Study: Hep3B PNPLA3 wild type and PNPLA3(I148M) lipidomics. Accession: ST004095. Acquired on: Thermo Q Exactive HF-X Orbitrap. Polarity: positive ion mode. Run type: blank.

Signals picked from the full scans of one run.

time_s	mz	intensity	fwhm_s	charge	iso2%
1016	1398.2655	9.1e5	26	1	-
1016	697.6602	8.4e5	9	-	-
1017	680.4799	1.2e6	615	-	-
1018	1401.2664	1.2e6	25	-	-
1018	714.6884	8.8e5	10	-	-
1019	1055.4027	2.2e6	5	-	-
1019	1095.3202	1.9e6	6	-	-
1019	1075.2264	1.6e6	5	1	82
1019	214.2114	1.5e6	5	-	-
1019	1037.2709	1.1e6	5	-	-
1019	1106.3065	9.4e5	6	-	-
1019	732.5462	8.1e5	34	-	-
1020	1054.2962	3.8e8	5	1	98
1020	1081.3066	4.6e7	6	1	105
1020	1096.3235	2.9e6	6	1	68
1020	1055.1637	2.8e6	6	1	54
1020	1055.4288	2.7e6	6	-	-
1020	1055.1913	2.0e6	4	-	-
1020	1039.2718	1.8e6	5	1	76
1020	214.2159	1.8e6	5	-	-
1020	1057.4276	1.6e6	5	-	-
1020	1044.3579	1.6e6	5	-	-
1020	1045.3457	1.6e6	5	-	-
1020	1064.3766	1.4e6	5	1	-
1020	1046.3293	1.3e6	6	-	-
1020	1038.2730	1.2e6	5	-	-
1020	1107.3091	1.2e6	5	1	-
1025	1590.4388	2.1e7	5	1	-
1025	1618.4505	4.8e6	5	1	-
1025	1617.4501	2.8e6	5	-	-
1033	1292.3850	4.8e6	6	1	-
1033	1319.3953	8.3e5	6	1	-
1042	967.8795	2.5e7	8	1	26
1042	1011.9167	3.8e6	7	1	-
1042	989.8614	2.5e6	7	1	25
1042	621.6288	2.0e6	5	1	-
1042	1427.3695	1.0e6	5	1	89
1043	984.9041	4.6e6	7	1	30
1044	947.9107	4.3e6	7	1	25
1046	1664.4575	1.7e7	4	1	-
1046	1692.4701	4.1e6	5	1	-
1046	1691.4702	2.4e6	4	-	-
1048	619.5953	8.3e5	74	-	-
1049	1128.3152	3.6e8	4	1	-
1049	1155.3255	4.1e7	5	1	-
1049	1171.3400	3.0e6	4	1	37
1049	1129.1698	2.9e6	4	1	60
1049	1129.4626	2.9e6	4	1	-
1049	1129.1987	2.8e6	4	-	-
1049	1113.2897	2.2e6	4	1	53
1049	1170.3423	2.1e6	6	-	-
1049	214.2152	1.9e6	6	-	-
1049	1140.4883	1.9e6	4	-	-
1049	1150.2449	1.6e6	5	1	49
1049	1117.3135	1.5e6	4	-	-
1049	1120.2730	1.3e6	4	-	-
1049	1149.2431	1.0e6	4	-	-
1049	282.5731	8.8e5	5	-	-
1049	394.3525	8.4e5	606	-	-
1049	282.0814	8.2e5	6	-	-
1050	1129.4328	1.8e6	5	-	-
1050	1169.3411	1.7e6	5	-	-
1050	1118.2995	1.5e6	6	-	-
1050	1119.2849	1.4e6	5	-	-
1050	1141.5062	1.3e6	5	1	-
1050	1139.4772	1.1e6	5	-	-
1050	282.3235	9.6e5	5	2	-
1050	1112.2896	9.5e5	4	-	-
1050	282.3323	8.5e5	4	-	-
1052	1266.1299	8.6e6	8	1	49
1052	1283.1563	7.0e6	6	1	50
1052	1246.1606	2.4e6	7	1	37
1052	1310.1685	2.0e6	6	1	-
1052	1288.1108	1.5e6	6	1	-
1057	1366.4034	3.6e6	5	1	-
1057	1394.4151	9.9e5	5	1	84
1064	1739.4774	1.9e7	5	1	-
1064	1738.4767	1.1e7	5	-	-
1064	1766.4887	2.7e6	5	1	-
1064	1765.4895	1.3e6	5	-	-
1073	1191.2246	1.3e6	4	-	-
1073	1255.3447	1.1e6	5	-	-
1073	1214.6133	1.0e6	4	-	-
1073	561.5723	8.5e5	84	-	-
1074	1202.3338	3.1e8	5	1	-
1074	1229.3439	3.2e7	5	1	-
1074	1204.1717	2.8e6	5	1	-
1074	1204.4945	2.8e6	4	1	-
1074	1203.1736	2.6e6	5	3	-
1074	1244.3617	2.3e6	6	1	94
1074	214.2136	2.1e6	4	-	-
1074	1187.3072	1.7e6	4	1	-
1074	1203.2052	1.7e6	5	1	81
1074	1192.2076	1.5e6	4	-	-
1074	1215.6293	1.4e6	4	1	-
1074	1225.2624	1.3e6	4	1	72
1074	1204.1240	1.3e6	4	3	-
1074	1190.2377	1.2e6	4	-	-
1074	1223.2622	1.1e6	4	1	-
1074	1203.1262	1.1e6	4	3	-
1074	1218.3513	1.0e6	4	-	-
1074	1193.1941	9.4e5	5	-	-
1074	424.3625	8.5e5	7	-	-
1074	1253.3429	8.2e5	5	1	-
1074	300.5773	8.1e5	5	-	-
1075	1189.3093	2.0e6	4	1	44
1075	1243.3603	1.8e6	5	-	-
1078	1440.4214	2.9e6	4	1	-
1080	1812.4962	8.6e6	5	1	-
1080	1839.5085	1.2e6	5	1	-
1082	699.6032	2.8e6	434	1	-
1089	995.9110	1.2e6	7	1	24
1095	214.2126	1.4e6	6	-	-
1095	1317.3783	1.1e6	5	-	-
1095	1329.3618	8.2e5	5	-	-
1096	1277.3532	2.9e8	5	1	80
1096	1276.3525	2.2e8	5	-	-
1096	1303.3629	2.2e7	5	1	-
1096	1887.5144	1.4e7	5	1	-
1096	1886.5133	6.8e6	5	-	-
1096	1514.4386	2.0e6	5	1	-
1096	1318.3799	1.9e6	5	1	92
1096	1290.8041	1.5e6	5	1	-
1096	1264.1100	1.3e6	5	-	-
1096	1265.0944	1.3e6	5	-	-
1096	1914.5277	1.2e6	5	1	-
1096	1298.2833	1.2e6	5	1	57
1096	1279.1768	1.1e6	5	-	-
1096	1263.1272	1.1e6	5	-	-
1096	1261.3285	1.1e6	5	1	-
1096	1289.7862	1.0e6	5	-	-
1109	1960.5333	4.7e6	5	1	-
1109	1988.5453	1.1e6	5	1	-
1112	1589.4604	2.5e6	4	1	99
1112	1588.4583	1.6e6	4	-	-
1114	1391.3980	1.0e6	5	-	-
1114	703.6544	9.5e5	415	-	-
1114	1371.2998	9.3e5	4	1	-
1115	1350.3714	1.8e8	4	1	-
1115	1378.3829	2.6e7	4	1	83
1115	1377.3818	1.8e7	4	-	-
1115	1392.3982	2.0e6	4	1	-
1115	214.2145	1.6e6	5	-	-
1115	1353.5626	1.3e6	4	-	-
1115	1336.3475	1.2e6	5	1	93
1115	1373.2999	1.2e6	4	1	-
1115	1366.0161	9.4e5	4	1	-
1115	1335.3470	8.3e5	5	-	-
1127	1662.4787	1.0e6	4	1	-
1131	1424.3904	1.3e8	4	1	-
1131	1452.4016	1.7e7	4	1	92
1131	1466.4190	1.4e6	4	1	-
1132	1451.4005	1.2e7	4	-	-
1132	702.6504	1.9e6	566	-	-
1132	683.6568	1.4e6	500	-	-
1132	1426.1803	1.4e6	4	-	-
1132	1425.5974	1.2e6	4	1	79
1132	1409.3644	9.8e5	4	1	-
1132	1424.1830	8.2e5	4	-	-
1146	1499.6344	8.5e5	4	1	109
1146	1500.5886	8.5e5	4	1	-
1147	1498.4096	8.1e7	5	1	-
1147	1526.4205	1.3e7	5	1	108
1147	1525.4198	8.5e6	5	-	-
1147	1540.4400	1.0e6	5	1	-
1147	1499.1855	8.2e5	5	1	103
1159	1250.1348	1.2e6	6	1	34
1159	1267.1543	9.4e5	7	1	38
1161	1572.4285	5.9e7	4	1	-
1161	1600.4396	9.1e6	4	1	110
1161	1599.4387	5.6e6	4	-	-
1164	896.7703	1.2e6	9	1	-
1171	1565.4125	1.9e6	5	1	61
1173	931.9162	8.0e5	5	1	18
1173	1646.4471	4.2e7	4	1	-
1173	1674.4590	7.9e6	4	1	-
1173	1673.4578	4.3e6	4	-	-
1173	968.9172	2.4e6	6	1	26
1173	951.8838	1.7e6	6	1	25
1176	1267.1615	8.7e5	4	1	33
1176	1250.1350	8.4e5	5	1	53
1184	768.7074	1.4e6	6	1	18
1185	1721.4672	5.0e7	5	1	-
1185	1720.4668	2.9e7	5	-	-
1185	1747.4779	2.9e6	5	1	-
1188	794.7231	1.2e6	12	1	-
1190	1267.1621	2.2e6	5	1	39
1190	1250.1360	2.1e6	5	1	44
1191	820.7395	1.1e6	15	-	-
1192	700.6319	1.3e6	4	-	-
1193	898.7854	2.1e6	9	1	25
1194	872.7697	1.8e6	5	1	17
1196	1794.4854	2.3e7	5	1	-
1196	1822.4974	4.0e6	5	1	-
1196	1821.4965	1.9e6	5	-	-
1201	782.7232	9.2e5	5	1	25
1204	808.7383	8.8e5	16	1	-
1206	1868.5047	1.6e7	4	1	-
1206	1896.5187	3.1e6	4	1	-
1206	1895.5181	1.6e6	5	-	-
1206	207.9406	1.4e6	4	3	-
1206	207.8296	1.4e6	4	3	-
1206	208.0517	1.2e6	4	3	-
1206	207.7186	1.0e6	4	-	-
1214	1969.5352	9.7e5	5	-	-
1215	1942.5233	1.1e7	5	1	-
1215	1970.5364	2.2e6	5	1	-
1215	216.1649	1.1e6	5	3	-
1215	216.0538	1.1e6	5	3	-
1215	216.2758	9.4e5	5	-	-
1217	822.7541	2.2e6	10	-	-
1217	823.7559	1.9e6	9	1	16
1218	796.7385	1.9e7	5	1	15
1218	801.6935	2.3e6	5	1	17
1218	523.4718	1.3e6	5	1	-
1219	900.8012	4.6e6	5	1	23
1220	874.7854	4.2e6	5	1	22
1221	848.7697	2.7e6	12	1	18
1232	836.7697	8.4e5	15	1	-
1233	810.7542	2.4e6	4	1	17
1243	902.8165	1.3e7	5	1	22
1244	907.7718	1.3e6	4	1	27
1245	876.8009	1.4e7	5	1	19
1245	881.7562	1.5e6	5	1	21
1246	855.7408	9.0e5	4	1	-
1246	850.7850	8.5e6	5	-	-
1247	551.5029	1.6e7	4	1	9
1247	851.7840	1.0e7	5	1	14
1247	866.8168	1.8e6	4	1	-
1248	824.7697	1.9e8	5	1	17
1248	829.7247	1.7e7	5	1	19
1248	880.7949	5.6e6	5	1	22
1248	845.6986	4.9e6	5	1	28
1248	1631.5052	2.2e6	4	1	68
1261	1842.4999	8.2e5	4	2	-
1263	838.7852	2.5e6	5	1	18
1269	930.8478	1.1e6	5	1	24
1272	904.8317	4.2e6	5	1	21
1274	878.8159	5.2e6	5	-	-
1275	985.8792	2.2e6	442	-	-
1276	852.8008	2.6e8	4	1	19
1276	857.7558	1.9e7	4	1	18
1276	579.5341	1.2e7	4	1	8
1276	879.8131	1.0e7	5	1	20
1276	908.8260	7.5e6	4	1	16
1276	873.7297	5.4e6	4	1	24
1276	551.5028	5.3e6	4	1	10
1276	1687.5680	3.3e6	4	1	67
1276	894.8472	2.2e6	4	1	-
1276	668.6165	1.7e6	418	-	-
1276	968.8815	1.1e6	241	1	-
1276	504.0405	1.0e6	21	-	-
1277	682.6534	5.5e6	518	-	-
1277	684.6116	1.9e6	451	-	-
1277	860.1297	8.2e5	4	-	-
1279	658.5959	1.2e6	454	-	-
1289	866.8164	1.9e6	5	1	18
1300	906.8476	4.4e6	5	-	-
1302	880.8324	1.3e8	4	1	20
1302	885.7875	9.1e6	4	1	19
1302	907.8465	5.6e6	6	1	19
1302	579.5343	4.4e6	4	1	-
1302	936.8577	3.7e6	4	1	18
1302	607.5658	2.7e6	4	1	-
1302	901.7614	2.6e6	4	1	24
1302	1743.6302	1.2e6	4	1	-
1303	702.6216	1.6e7	515	-	-
1304	681.6501	1.1e7	551	-	-
1304	984.8767	5.1e6	453	-	-
1304	700.6065	1.3e6	307	-	-
1313	683.6080	3.5e6	501	-	-
1323	313.1431	8.4e5	253	-	-
1324	701.6187	3.5e7	527	-	-
1324	657.5924	2.4e6	538	-	-
1325	908.8636	2.5e7	5	1	22
1325	913.8192	1.6e6	5	1	21
1325	607.5661	1.2e6	5	1	-
1325	935.8767	9.7e5	6	1	20
1330	384.3257	9.4e5	357	-	-
1343	719.6488	1.1e6	504	-	-
1351	936.8934	1.7e6	6	1	23
1363	703.6256	5.1e6	591	-	-
1364	1108.0282	8.7e5	4	1	-
1390	1135.0560	1.0e6	6	1	27
1400	666.6013	1.6e6	474	-	-
1409	282.2789	9.0e5	448	-	-
1421	271.1514	1.7e6	455	-	-
1422	338.3414	1.1e6	369	-	-
1427	234.0971	1.1e6	201	-	-
1449	718.6457	2.3e6	458	-	-
1457	704.6290	1.2e6	453	-	-
1458	759.6725	1.3e6	230	-	-
1458	391.2835	8.0e5	296	-	-
1464	419.3152	1.7e6	339	-	-
1471	717.6114	9.5e5	367	-	-
1485	665.5979	3.1e6	451	-	-
1493	725.6875	1.3e6	277	1	-
1500	745.6561	6.6e6	452	1	-
1501	730.6588	1.1e6	33	1	-
1502	213.0869	1.6e6	4	-	-
1502	217.1045	1.1e6	151	-	-
1502	226.9515	4.2e6	5	1	-
1502	294.9388	1.2e6	5	-	-
1502	362.9262	9.8e5	5	-	-
1503	288.9220	1.1e6	5	-	-
1504	249.1547	8.9e5	5	1	-
1505	230.1238	1.6e6	7	1	13
1510	246.1013	2.8e6	12	1	-
1511	227.0702	4.1e6	16	1	1
1517	208.0394	1.9e6	26	1	-
